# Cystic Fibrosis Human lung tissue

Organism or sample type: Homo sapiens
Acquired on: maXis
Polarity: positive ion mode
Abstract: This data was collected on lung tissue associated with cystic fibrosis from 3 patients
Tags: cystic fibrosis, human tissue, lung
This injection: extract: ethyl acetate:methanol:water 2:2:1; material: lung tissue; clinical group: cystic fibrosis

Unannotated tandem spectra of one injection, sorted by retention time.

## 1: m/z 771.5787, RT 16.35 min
184.0731  999
146.9806  155
732.5548  131
754.5314  128
185.0756  85
755.5388  82
733.5622  73
769.5510  52
768.5615  49
771.5705  47

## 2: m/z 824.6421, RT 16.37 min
184.0730  999
146.9811  398
822.5270  304
822.6302  292
754.5352  238
755.5486  217
824.6466  150
571.4703  113
185.0750  94
821.6004  68

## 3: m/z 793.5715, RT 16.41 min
184.0731  999
605.5504  460
606.5541  202
790.5545  82
185.0754  77
733.5583  60
791.5566  57
782.5726  56
780.5565  54
754.5312  50

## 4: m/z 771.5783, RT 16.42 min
184.0730  999
146.9822  163
754.5370  157
732.5541  128
185.0741  103
627.5367  80
733.5599  72
768.5692  72
755.5457  61
769.5598  56

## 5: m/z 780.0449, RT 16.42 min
184.0736  999
124.9993  54
185.0761  48
146.9814  45
754.5369  35

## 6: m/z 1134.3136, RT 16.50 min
184.0719  999
754.5319  712
780.5475  499
755.5350  449
782.5601  253
781.5505  237
695.4563  220
758.5635  171
732.5475  171
729.5262  164

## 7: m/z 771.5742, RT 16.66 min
184.0720  999
758.5660  194
146.9804  114
185.0764  104
759.5668  99
768.5714  75
767.5740  59
754.5297  53
597.4739  45
575.4987  39

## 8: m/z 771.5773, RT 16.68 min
184.0715  999
758.5620  165
146.9795  114
768.5668  105
759.5643  100
185.0741  100
767.5720  75
771.5877  46
769.5580  46
754.5303  38

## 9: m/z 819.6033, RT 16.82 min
184.0716  999
146.9815  152
185.0742  146
758.5740  93
759.5707  77
780.5444  74
816.6971  64
571.4739  60
815.6621  46
816.5378  46

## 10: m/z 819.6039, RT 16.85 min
184.0725  999
819.6100  223
759.5651  148
146.9803  134
758.5665  132
816.7004  90
185.0798  85
571.4733  85
817.6153  78
754.5494  77

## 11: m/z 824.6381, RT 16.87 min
184.0727  999
822.6361  185
754.5414  132
824.6327  124
146.9793  88
822.5194  81
780.5609  80
185.0759  70
781.5409  67
812.5062  67

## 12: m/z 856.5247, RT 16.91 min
184.0733  999
146.9812  245
769.4715  170
729.4818  94
485.2042  90
770.4775  72
465.2323  68
185.0752  66
854.6962  56
207.9986  50

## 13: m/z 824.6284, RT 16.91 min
184.0719  999
822.6307  199
822.5227  143
146.9795  125
754.5289  99
167.9768  82
185.0742  70
755.5285  60
820.6285  55
756.5386  55

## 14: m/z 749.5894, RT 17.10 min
184.0719  999
185.0780  156
749.5930  129
745.6025  115
186.0766  97
605.5569  87
746.5803  67
606.5554  60

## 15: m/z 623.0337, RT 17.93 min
623.0295  999
540.0091  729
331.9474  467
455.9904  445
475.9828  438
477.9801  361
558.0104  358
393.9665  355
289.9387  277
415.9659  274

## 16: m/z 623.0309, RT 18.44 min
623.0379  999
539.9985  912
477.9854  546
373.9617  444
331.9456  423
455.9886  293
475.9822  269
558.0175  226
393.9741  223
